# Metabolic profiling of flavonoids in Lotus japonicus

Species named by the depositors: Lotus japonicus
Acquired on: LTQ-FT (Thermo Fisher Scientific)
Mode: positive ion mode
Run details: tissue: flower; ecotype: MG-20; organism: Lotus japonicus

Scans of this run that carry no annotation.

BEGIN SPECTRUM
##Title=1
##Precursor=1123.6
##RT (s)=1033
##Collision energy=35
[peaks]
863.5/2
864.5/1
898.4/1
994.6/7
995.6/5
996.7/1
1037.7/2
1038.7/3
1061.7/1
1062.7/1
1065.6/100
1066.7/63
1067.8/18
1095.7/2
1096.6/2
1105.6/23
1106.7/15
1107.8/5
END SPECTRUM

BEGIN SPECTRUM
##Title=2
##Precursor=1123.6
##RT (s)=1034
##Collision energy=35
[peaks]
863.5/2
864.5/1
898.6/2
948.6/1
976.5/1
994.6/6
995.6/4
996.7/1
1037.7/3
1038.7/3
1061.7/1
1065.7/100
1066.7/59
1067.7/18
1095.6/5
1096.6/2
1105.6/24
1106.7/14
1107.8/5
END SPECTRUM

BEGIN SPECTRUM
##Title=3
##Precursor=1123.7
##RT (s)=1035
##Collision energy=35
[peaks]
863.5/2
864.6/2
898.6/2
949.5/1
994.6/6
995.5/4
996.7/1
1037.6/3
1038.6/3
1039.6/1
1061.7/2
1062.7/2
1065.6/100
1066.6/59
1067.7/18
1095.6/4
1096.7/2
1105.6/23
1106.7/18
1107.7/5
END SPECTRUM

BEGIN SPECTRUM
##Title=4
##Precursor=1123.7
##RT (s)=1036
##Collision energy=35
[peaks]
863.5/3
881.6/1
898.5/2
899.6/1
994.6/8
995.7/5
1037.7/5
1038.7/2
1065.6/100
1066.7/59
1067.7/21
1095.8/3
1096.7/2
1105.7/23
1106.7/14
1107.7/5
END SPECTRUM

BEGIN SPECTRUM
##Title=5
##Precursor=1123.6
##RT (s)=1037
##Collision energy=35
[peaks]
863.5/3
864.5/2
898.6/1
899.7/1
948.6/1
994.6/7
995.6/5
996.6/1
1037.6/5
1038.7/4
1061.6/2
1065.6/100
1066.6/60
1067.6/19
1095.7/3
1096.7/3
1105.6/22
1106.7/17
1107.8/5
END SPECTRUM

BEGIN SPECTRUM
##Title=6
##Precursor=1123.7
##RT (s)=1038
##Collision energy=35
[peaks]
863.4/1
898.7/1
948.6/1
949.6/1
994.6/7
995.6/3
996.7/1
1037.6/4
1038.7/2
1061.7/1
1065.6/100
1066.6/55
1067.6/20
1095.7/3
1096.7/2
1105.6/23
1106.7/14
1107.8/5
END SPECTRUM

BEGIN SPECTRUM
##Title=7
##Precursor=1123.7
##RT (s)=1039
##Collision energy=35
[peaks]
863.5/3
898.6/1
948.6/2
994.6/5
995.7/5
996.7/1
1037.5/3
1038.6/3
1061.9/1
1062.8/1
1065.6/100
1066.6/60
1067.7/17
1095.6/4
1096.6/2
1097.6/1
1105.6/21
1106.7/16
1107.8/6
END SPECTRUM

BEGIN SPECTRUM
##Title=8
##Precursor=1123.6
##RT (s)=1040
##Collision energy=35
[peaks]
863.6/3
864.5/2
898.6/2
948.9/1
966.8/1
994.6/6
995.6/4
996.6/1
1037.6/4
1038.6/3
1063.5/1
1065.6/100
1066.6/62
1067.6/20
1095.6/3
1096.6/2
1105.6/24
1106.6/14
1107.6/5
END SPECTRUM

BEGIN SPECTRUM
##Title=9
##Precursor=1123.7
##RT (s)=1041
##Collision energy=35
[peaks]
863.5/2
864.6/1
948.7/1
994.6/6
995.6/4
1037.7/4
1038.7/2
1061.6/1
1065.7/100
1066.7/59
1067.7/16
1095.7/3
1096.7/2
1105.6/21
1106.7/14
1107.8/5
END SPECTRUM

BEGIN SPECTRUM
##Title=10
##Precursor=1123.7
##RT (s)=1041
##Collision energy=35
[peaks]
767.5/1
863.4/3
864.4/2
898.5/2
899.6/2
948.7/1
994.6/7
995.6/4
996.5/1
1037.6/5
1038.7/3
1061.8/1
1065.6/100
1066.7/65
1067.7/19
1079.6/1
1095.7/5
1096.6/2
1105.6/28
1106.7/19
1107.7/4
END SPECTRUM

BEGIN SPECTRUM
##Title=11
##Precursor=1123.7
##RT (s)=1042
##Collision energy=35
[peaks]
863.7/2
881.6/1
898.6/1
899.6/1
948.5/1
949.7/1
994.6/7
995.6/4
996.6/2
1037.6/3
1038.5/3
1061.7/1
1065.7/100
1066.6/60
1067.6/18
1095.6/5
1096.7/2
1105.7/23
1106.7/15
1107.7/5
END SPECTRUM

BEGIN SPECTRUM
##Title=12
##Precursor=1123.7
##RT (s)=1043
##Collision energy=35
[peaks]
863.4/3
864.6/2
881.7/1
898.5/2
994.7/7
995.6/5
996.6/1
1037.7/3
1038.7/2
1061.7/1
1065.7/100
1066.7/69
1067.6/20
1095.7/4
1096.7/2
1105.7/24
1106.7/14
1107.8/4
END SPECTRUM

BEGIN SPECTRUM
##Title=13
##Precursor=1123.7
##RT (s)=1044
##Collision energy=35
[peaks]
863.5/3
864.5/2
898.5/2
948.5/1
994.6/5
995.6/4
996.6/2
1037.6/3
1038.6/2
1039.6/1
1061.6/1
1065.7/100
1066.6/62
1067.6/19
1095.6/3
1096.7/2
1105.0/1
1105.7/20
1106.6/15
1107.7/5
END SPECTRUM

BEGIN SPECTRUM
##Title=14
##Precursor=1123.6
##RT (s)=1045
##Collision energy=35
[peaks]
863.6/3
864.6/2
898.6/2
899.7/1
948.5/1
949.7/2
994.5/8
995.5/4
996.6/1
1037.7/4
1038.5/1
1039.8/1
1061.6/1
1065.6/100
1066.6/67
1067.6/17
1095.8/4
1105.6/22
1106.7/16
1107.8/7
END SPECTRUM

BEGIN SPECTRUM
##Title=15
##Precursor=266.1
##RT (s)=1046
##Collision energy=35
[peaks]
120.2/2
144.9/3
163.0/6
180.0/17
220.9/2
247.5/2
248.4/28
249.2/100
END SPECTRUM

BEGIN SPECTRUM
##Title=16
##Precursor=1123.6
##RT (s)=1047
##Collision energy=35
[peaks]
767.6/1
863.5/3
864.5/1
881.6/1
898.5/3
994.6/7
995.7/5
1037.6/3
1038.5/3
1061.5/2
1065.6/100
1066.6/68
1067.7/19
1095.7/3
1096.8/2
1097.8/1
1105.7/25
1106.7/17
1107.7/5
END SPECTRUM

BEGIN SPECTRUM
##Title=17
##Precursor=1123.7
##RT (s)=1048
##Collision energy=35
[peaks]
863.5/2
898.6/1
948.6/1
994.6/6
995.6/4
1037.6/4
1038.6/2
1061.7/1
1062.7/1
1065.6/100
1066.6/60
1067.6/20
1095.6/3
1096.6/2
1105.7/22
1106.7/15
1107.7/7
END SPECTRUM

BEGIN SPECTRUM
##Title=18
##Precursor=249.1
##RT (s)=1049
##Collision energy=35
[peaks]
101.0/5
114.9/31
116.2/2
117.1/11
133.1/1
173.0/100
174.0/3
175.1/6
191.1/1
230.3/3
231.1/5
END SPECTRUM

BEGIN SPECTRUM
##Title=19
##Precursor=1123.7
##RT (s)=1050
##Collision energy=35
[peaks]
863.6/2
898.5/2
994.5/7
995.5/4
996.5/2
1037.5/3
1038.7/2
1061.6/2
1062.7/1
1065.6/100
1066.6/62
1067.7/19
1095.6/3
1096.6/3
1105.6/25
1106.7/15
1107.7/5
END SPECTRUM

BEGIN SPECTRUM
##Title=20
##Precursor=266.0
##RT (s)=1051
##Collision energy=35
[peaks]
120.1/1
145.0/3
163.0/6
180.1/16
219.0/1
221.0/1
247.2/2
248.4/25
249.1/100
END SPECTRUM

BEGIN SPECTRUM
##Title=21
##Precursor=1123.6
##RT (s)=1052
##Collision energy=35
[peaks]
863.5/2
864.5/1
881.6/1
898.7/2
899.8/1
994.6/9
995.6/4
1037.7/4
1038.6/3
1061.7/1
1065.6/100
1066.6/64
1067.6/18
1095.7/3
1096.6/2
1105.7/24
1106.7/15
1107.7/5
END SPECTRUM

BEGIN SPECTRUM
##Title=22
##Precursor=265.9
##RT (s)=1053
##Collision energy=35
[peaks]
120.2/1
145.1/2
163.0/7
180.0/18
248.0/20
249.0/100
END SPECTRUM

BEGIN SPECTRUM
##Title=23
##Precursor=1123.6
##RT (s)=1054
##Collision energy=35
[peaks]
863.5/2
864.6/1
898.6/2
948.6/1
994.6/8
995.6/4
996.5/1
1037.7/2
1038.7/3
1061.7/2
1062.7/1
1065.6/100
1066.6/55
1067.6/18
1095.5/3
1096.6/2
1105.6/22
1106.6/14
1107.7/5
END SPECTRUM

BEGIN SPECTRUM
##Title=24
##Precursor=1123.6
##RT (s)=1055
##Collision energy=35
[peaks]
863.5/2
898.6/2
976.6/1
994.5/6
995.6/6
996.7/2
1037.6/3
1038.7/3
1039.5/1
1065.6/100
1066.7/57
1067.7/19
1095.6/3
1096.6/2
1105.7/21
1106.7/14
1107.7/6
END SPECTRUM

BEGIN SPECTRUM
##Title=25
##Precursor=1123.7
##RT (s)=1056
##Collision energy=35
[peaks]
863.5/2
864.5/1
881.5/1
898.5/2
994.6/7
995.6/3
1037.6/3
1038.6/4
1061.8/1
1065.6/100
1066.6/56
1067.7/17
1095.6/3
1096.7/3
1097.7/1
1105.7/20
1106.7/15
1107.8/4
END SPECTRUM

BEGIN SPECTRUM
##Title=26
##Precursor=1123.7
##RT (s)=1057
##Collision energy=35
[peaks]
863.6/3
864.4/2
881.7/1
898.6/2
912.7/1
948.7/2
994.6/7
995.6/5
996.7/1
1037.6/3
1038.6/3
1039.6/1
1065.7/100
1066.6/56
1067.7/20
1095.7/5
1096.7/2
1105.7/25
1106.7/16
1107.7/5
END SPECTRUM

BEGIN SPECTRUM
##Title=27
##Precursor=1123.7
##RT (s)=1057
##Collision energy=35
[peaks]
863.5/3
864.5/1
881.5/1
898.6/2
899.5/1
949.6/1
994.7/8
995.6/5
996.5/1
1037.6/3
1038.7/3
1061.7/1
1065.6/100
1066.6/62
1067.6/18
1095.6/3
1096.6/3
1105.6/24
1106.7/14
1107.6/4
END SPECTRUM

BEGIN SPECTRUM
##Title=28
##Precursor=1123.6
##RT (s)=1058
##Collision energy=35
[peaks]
863.6/2
864.5/1
898.6/2
948.6/1
949.8/1
994.5/8
995.6/4
996.6/1
1037.6/3
1038.7/3
1065.6/100
1066.6/56
1067.6/21
1095.6/5
1096.8/1
1105.7/24
1106.7/16
1107.8/5
END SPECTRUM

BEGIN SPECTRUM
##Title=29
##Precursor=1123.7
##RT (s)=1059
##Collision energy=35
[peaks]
863.5/3
864.6/2
898.5/2
899.4/1
948.5/1
949.6/2
994.6/7
995.6/4
1037.7/3
1038.6/3
1065.6/100
1066.6/69
1067.7/21
1095.6/3
1096.7/2
1105.7/25
1106.6/16
1107.6/5
END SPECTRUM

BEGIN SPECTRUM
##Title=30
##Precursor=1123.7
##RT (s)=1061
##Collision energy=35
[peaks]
863.6/2
864.4/1
898.6/1
899.6/1
948.6/2
994.6/8
995.6/4
996.6/2
1037.6/3
1038.7/2
1061.8/1
1062.8/1
1065.6/100
1066.6/58
1067.6/21
1095.7/3
1096.7/2
1097.9/1
1105.6/20
1106.6/15
1107.8/4
END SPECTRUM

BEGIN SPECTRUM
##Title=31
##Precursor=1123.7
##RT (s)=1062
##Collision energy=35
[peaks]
863.5/2
864.6/2
898.5/1
899.5/2
948.6/1
949.6/1
966.7/1
994.5/9
995.6/6
1037.6/4
1038.6/4
1061.7/2
1065.6/100
1066.6/62
1067.6/23
1095.7/4
1096.7/2
1105.7/24
1106.7/15
1107.6/5
END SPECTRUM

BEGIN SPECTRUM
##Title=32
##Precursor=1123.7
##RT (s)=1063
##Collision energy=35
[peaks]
863.4/3
864.4/1
898.6/1
899.6/1
948.7/2
949.6/1
994.5/7
995.7/6
996.7/1
1037.5/3
1038.7/4
1061.6/2
1062.7/1
1065.6/100
1066.6/61
1067.7/21
1095.6/3
1096.7/1
1097.7/1
1105.7/24
1106.7/15
1107.7/4
END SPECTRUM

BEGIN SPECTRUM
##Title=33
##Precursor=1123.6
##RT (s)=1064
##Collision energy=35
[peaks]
863.5/2
864.5/1
881.6/1
898.5/1
899.4/1
948.7/2
966.7/1
994.7/7
995.6/5
996.7/1
1037.5/4
1038.7/3
1061.7/1
1065.7/100
1066.6/68
1067.6/21
1095.8/3
1096.9/2
1105.7/23
1106.7/17
1107.8/7
END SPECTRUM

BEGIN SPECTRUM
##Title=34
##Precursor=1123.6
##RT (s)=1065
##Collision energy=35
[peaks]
863.5/2
864.4/2
898.6/2
911.7/1
948.7/1
994.6/9
995.6/4
996.6/1
1037.6/4
1038.6/3
1039.7/1
1061.7/1
1065.6/100
1066.6/66
1067.7/19
1095.7/4
1096.7/2
1105.6/24
1106.7/18
1107.8/5
END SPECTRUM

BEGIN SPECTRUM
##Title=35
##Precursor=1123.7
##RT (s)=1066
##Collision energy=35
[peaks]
863.5/2
864.5/2
898.6/1
899.5/1
948.6/1
994.6/8
995.6/6
996.5/1
1037.7/4
1038.7/2
1039.8/1
1061.6/1
1062.7/1
1065.7/100
1066.6/61
1067.6/17
1095.6/3
1096.7/2
1105.7/23
1106.6/14
1107.6/5
END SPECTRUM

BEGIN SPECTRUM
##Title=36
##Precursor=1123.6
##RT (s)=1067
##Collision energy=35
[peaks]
852.6/1
863.4/2
864.5/2
898.6/2
948.7/2
949.6/1
966.5/1
994.5/8
995.6/3
1037.6/3
1038.6/3
1039.6/1
1061.7/2
1062.8/1
1065.6/100
1066.6/66
1067.6/20
1095.7/3
1096.7/2
1105.7/25
1106.7/18
1107.6/5
END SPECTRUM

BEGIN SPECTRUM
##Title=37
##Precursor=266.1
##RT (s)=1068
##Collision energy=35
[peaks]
145.1/2
163.1/3
180.0/10
218.9/1
221.0/1
247.1/1
248.4/20
249.1/100
END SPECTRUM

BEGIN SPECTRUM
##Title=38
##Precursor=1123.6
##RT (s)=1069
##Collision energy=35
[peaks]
863.4/2
864.6/2
898.5/1
948.5/1
949.6/1
994.6/9
995.7/5
1037.7/4
1038.6/3
1061.7/1
1062.8/1
1065.6/100
1066.6/59
1067.7/18
1095.6/4
1096.6/2
1105.7/25
1106.7/17
1107.7/6
END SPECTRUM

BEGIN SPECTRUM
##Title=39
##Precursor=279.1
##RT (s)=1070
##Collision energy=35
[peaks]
145.0/2
162.9/4
180.0/6
262.1/100
263.1/8
END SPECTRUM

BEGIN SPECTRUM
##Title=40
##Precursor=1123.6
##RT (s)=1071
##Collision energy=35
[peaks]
863.3/2
864.5/1
898.6/1
948.6/1
976.6/1
994.5/7
995.5/5
1037.6/4
1038.6/3
1061.6/1
1062.7/1
1065.6/100
1066.7/61
1067.6/18
1095.6/3
1096.6/2
1105.6/22
1106.7/14
1107.8/4
END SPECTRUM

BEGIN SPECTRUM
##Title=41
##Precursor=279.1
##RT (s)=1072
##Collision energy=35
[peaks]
142.0/1
145.1/1
163.0/4
180.0/7
262.1/100
263.2/10
END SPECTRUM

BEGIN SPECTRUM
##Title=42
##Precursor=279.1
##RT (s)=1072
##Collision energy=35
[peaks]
142.1/2
145.0/1
163.1/4
180.1/7
262.0/100
263.2/10
END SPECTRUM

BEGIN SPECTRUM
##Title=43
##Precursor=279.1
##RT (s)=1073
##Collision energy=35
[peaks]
142.1/1
145.0/1
163.0/4
180.0/7
262.1/100
263.2/10
END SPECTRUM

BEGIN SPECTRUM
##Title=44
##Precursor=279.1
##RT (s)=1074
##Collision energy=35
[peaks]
142.2/1
145.1/2
162.9/4
180.1/7
262.1/100
263.2/11
END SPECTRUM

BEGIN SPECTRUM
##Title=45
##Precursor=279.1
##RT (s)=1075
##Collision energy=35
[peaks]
142.0/2
145.0/1
162.9/4
180.0/6
262.1/100
263.2/9
END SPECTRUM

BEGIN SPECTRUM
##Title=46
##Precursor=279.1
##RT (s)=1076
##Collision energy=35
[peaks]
142.2/1
145.1/1
162.9/3
180.0/6
262.1/100
263.2/7
END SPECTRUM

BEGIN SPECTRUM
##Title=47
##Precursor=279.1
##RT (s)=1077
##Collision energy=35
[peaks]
145.1/1
162.9/4
180.0/6
262.0/100
263.1/8
END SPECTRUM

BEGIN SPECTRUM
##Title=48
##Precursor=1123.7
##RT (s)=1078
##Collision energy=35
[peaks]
863.7/2
864.6/1
898.6/2
948.7/1
966.8/1
994.6/7
995.6/4
996.5/1
1037.6/4
1038.7/3
1065.7/100
1066.7/61
1067.7/21
1095.6/4
1096.7/3
1105.7/25
1106.7/16
1107.7/6
END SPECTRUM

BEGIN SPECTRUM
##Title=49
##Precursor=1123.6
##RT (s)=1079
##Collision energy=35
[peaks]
863.4/3
864.4/1
898.5/2
899.6/1
948.6/2
994.6/6
995.5/4
996.5/1
1037.6/3
1038.6/2
1039.7/1
1061.7/1
1065.6/100
1066.6/61
1067.6/16
1095.6/4
1096.6/2
1105.7/23
1106.6/16
1107.6/4
END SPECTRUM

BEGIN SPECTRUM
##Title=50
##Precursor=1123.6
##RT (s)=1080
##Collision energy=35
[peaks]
863.4/2
864.5/1
898.5/2
948.7/2
994.5/6
995.6/4
1037.7/3
1038.6/2
1039.8/1
1061.6/1
1065.6/100
1066.6/54
1067.6/15
1095.7/4
1096.7/2
1105.6/23
1106.7/15
1107.8/5
END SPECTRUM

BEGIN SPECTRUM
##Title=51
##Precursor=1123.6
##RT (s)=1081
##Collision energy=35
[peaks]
863.4/3
881.5/1
898.6/1
948.7/1
949.8/1
967.8/1
976.5/1
994.5/7
995.7/4
1037.6/5
1038.6/3
1039.7/1
1061.6/1
1062.6/2
1065.6/100
1066.6/69
1067.6/21
1095.6/3
1096.7/2
1105.6/24
1106.6/16
1107.7/6
END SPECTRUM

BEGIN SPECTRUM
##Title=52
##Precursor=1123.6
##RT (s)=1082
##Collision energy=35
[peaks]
863.5/3
864.5/2
898.6/2
899.6/1
948.4/1
949.5/2
994.7/7
995.7/4
996.6/1
1037.6/4
1038.7/3
1039.8/1
1061.7/1
1062.5/1
1065.7/100
1066.6/60
1067.8/18
1095.7/4
1096.7/1
1105.7/26
1106.7/15
1107.7/5
END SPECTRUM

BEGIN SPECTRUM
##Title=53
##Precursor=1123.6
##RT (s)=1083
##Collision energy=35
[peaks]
768.6/1
863.4/3
864.3/1
898.5/1
899.5/1
948.5/1
949.7/1
994.6/7
995.7/5
996.7/2
1037.5/4
1038.6/3
1039.6/1
1061.7/2
1065.6/100
1066.7/66
1067.6/21
1095.7/4
1096.7/2
1105.7/26
1106.7/15
1107.7/7
END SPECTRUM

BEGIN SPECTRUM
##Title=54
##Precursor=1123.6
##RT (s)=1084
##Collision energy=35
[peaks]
863.6/2
864.6/2
881.6/1
898.5/1
948.6/2
966.7/1
994.5/7
995.6/5
996.6/1
1037.7/3
1038.6/3
1061.6/1
1062.8/2
1065.7/100
1066.7/66
1067.6/18
1095.7/4
1096.7/3
1105.6/23
1106.7/16
1107.8/5
END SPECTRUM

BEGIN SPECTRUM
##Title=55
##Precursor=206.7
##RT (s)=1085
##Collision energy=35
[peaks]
89.0/23
101.0/2
108.1/1
133.0/50
145.0/30
151.0/100
165.1/1
177.1/2
178.1/2
186.9/3
188.0/2
189.1/5
190.1/1
END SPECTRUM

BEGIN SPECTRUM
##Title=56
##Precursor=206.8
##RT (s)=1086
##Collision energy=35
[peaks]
89.0/26
101.1/2
108.0/1
119.0/2
133.1/50
145.0/34
151.0/100
178.0/2
188.3/2
189.1/4
191.1/1
END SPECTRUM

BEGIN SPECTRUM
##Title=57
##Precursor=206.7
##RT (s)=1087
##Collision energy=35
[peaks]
89.0/24
101.0/3
107.0/2
108.0/2
119.1/1
133.0/53
145.0/34
151.0/100
163.2/1
177.2/2
178.1/1
187.0/2
188.0/3
189.0/3
190.0/1
191.1/2
END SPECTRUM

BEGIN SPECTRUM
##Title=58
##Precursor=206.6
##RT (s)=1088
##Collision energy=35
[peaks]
89.0/22
101.1/2
107.0/1
107.9/1
119.0/1
133.1/53
145.0/33
149.0/1
151.0/100
163.2/1
165.1/1
178.1/1
187.1/2
188.1/3
189.0/4
191.1/1
END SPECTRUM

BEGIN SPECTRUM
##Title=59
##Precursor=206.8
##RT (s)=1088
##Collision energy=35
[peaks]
89.0/24
101.0/3
107.1/2
107.9/1
133.1/50
145.1/31
151.1/100
161.8/1
178.0/1
187.2/1
188.1/4
189.0/4
190.1/1
190.9/1
207.0/2
END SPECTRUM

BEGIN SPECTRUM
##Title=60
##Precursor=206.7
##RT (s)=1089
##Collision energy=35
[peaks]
89.1/23
101.1/2
107.0/2
133.0/51
145.1/34
151.0/100
162.1/1
163.1/2
177.1/1
178.1/1
187.1/2
188.0/3
189.0/3
191.0/1
207.0/2
END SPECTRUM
